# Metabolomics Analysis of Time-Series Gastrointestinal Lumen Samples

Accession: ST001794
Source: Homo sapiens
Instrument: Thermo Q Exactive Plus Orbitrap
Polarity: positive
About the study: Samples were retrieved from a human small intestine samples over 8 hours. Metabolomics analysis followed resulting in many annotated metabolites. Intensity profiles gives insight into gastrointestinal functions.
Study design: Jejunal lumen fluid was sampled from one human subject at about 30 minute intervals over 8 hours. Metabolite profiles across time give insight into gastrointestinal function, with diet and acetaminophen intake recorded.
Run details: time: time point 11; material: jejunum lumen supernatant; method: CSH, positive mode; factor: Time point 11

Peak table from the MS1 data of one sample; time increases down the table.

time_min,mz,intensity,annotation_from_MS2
9.15,131.1634,1.0e6,
9.24,131.1635,8.9e5,
9.24,149.0239,1.7e6,
9.34,149.0240,2.0e6,
9.36,214.1023,1.0e6,
9.46,771.6085,4.2e6,
9.46,149.0239,2.2e6,C8H5O3+
9.46,787.5825,1.7e6,
9.49,766.6531,5.6e6,
9.54,141.0010,5.7e6,
9.54,885.6774,2.5e6,
9.54,880.7221,2.1e6,
9.54,908.7536,9.9e5,
9.56,158.0277,1.8e7,
9.57,214.1026,1.1e6,
9.58,776.6823,1.3e6,
9.58,771.7268,9.8e5,
9.70,214.1007,1.1e6,
9.71,149.0240,2.0e6,C8H5O3+
9.76,149.0240,1.9e6,C8H5O3+
9.82,429.2418,1.2e6,
9.84,149.0239,2.1e6,C8H5O3+
9.94,141.0010,5.7e6,
9.94,158.0277,1.7e7,
9.94,149.0239,2.1e6,C8H5O3+
10.01,214.1024,1.1e6,
10.09,149.0239,2.4e6,C8H5O3+
10.14,149.0239,2.1e6,C8H5O3+
10.21,131.1629,1.2e6,
10.34,131.1634,1.1e6,
10.39,413.2678,8.8e6,
10.48,711.6080,1.6e6,
10.53,131.1633,1.0e6,
10.55,149.0239,2.6e6,C8H5O3+
10.59,772.6847,8.7e5,
10.60,777.6402,1.5e6,
10.73,158.0276,1.7e7,
10.73,141.0009,5.9e6,
10.76,131.1629,1.2e6,
10.79,149.0239,2.2e6,C8H5O3+
10.88,131.1629,1.2e6,
10.96,409.3844,2.9e6,C30H49+
10.97,149.0239,3.0e6,C8H5O3+
10.97,369.3529,9.2e5,C27H45+
10.97,713.6234,9.0e5,
11.07,131.1634,9.9e5,
11.09,131.1629,1.2e6,
11.12,869.8368,4.5e6,
11.12,874.7922,3.7e6,
11.12,939.9153,1.5e6,
11.13,897.8685,1.0e6,
11.14,953.9312,1.0e6,
11.34,397.3842,2.6e6,C29H49+
11.38,362.9277,1.1e6,
11.46,727.6393,2.4e6,
11.46,430.9154,1.3e6,
11.47,149.0239,3.0e6,C8H5O3+
11.47,367.3373,2.3e6,
11.47,722.6840,1.4e6,
11.49,131.1629,1.2e6,
11.52,149.0239,2.8e6,C8H5O3+
11.60,226.9523,2.7e6,
11.63,149.0239,2.6e6,C8H5O3+
11.78,141.0010,6.0e6,
11.81,730.6580,4.2e6,
11.81,1436.3170,2.9e6,
11.81,1438.3272,2.1e6,
11.82,369.3530,2.5e8,C27H45+
11.82,724.6995,1.2e8,CE 22:1; C49H86O2 [M+NH4]+
11.82,1432.3683,2.6e7,
11.82,1076.0197,3.5e6,
11.82,243.2117,1.7e6,C18H27+
11.82,1435.3781,1.5e6,
11.82,1415.3422,1.3e6,
11.82,181.1714,1.2e6,
11.82,257.2274,9.9e5,
11.82,159.1489,9.8e5,
11.82,149.0239,5.4e6,C8H5O3+
11.82,161.1331,2.0e6,C12H17+
11.82,147.1174,1.4e6,
11.82,214.1000,1.2e6,
11.82,135.1173,1.1e6,
11.82,175.1488,1.1e6,
11.84,1437.3231,3.1e6,
11.85,1431.3652,2.3e7,
11.85,1434.3750,5.1e6,
11.85,794.7783,1.9e6,
11.85,1414.3390,1.0e6,
11.85,707.6727,9.2e5,
11.85,729.6546,8.1e6,
11.85,752.7314,4.0e6,
11.85,1078.0259,1.3e6,
11.85,808.7938,1.1e6,
11.86,141.0009,5.9e6,
11.88,214.1026,1.3e6,
11.93,131.1629,1.4e6,
11.95,413.2678,6.5e6,
11.95,436.3437,4.6e6,
11.95,149.0239,4.3e6,C8H5O3+
12.00,131.1628,1.4e6,
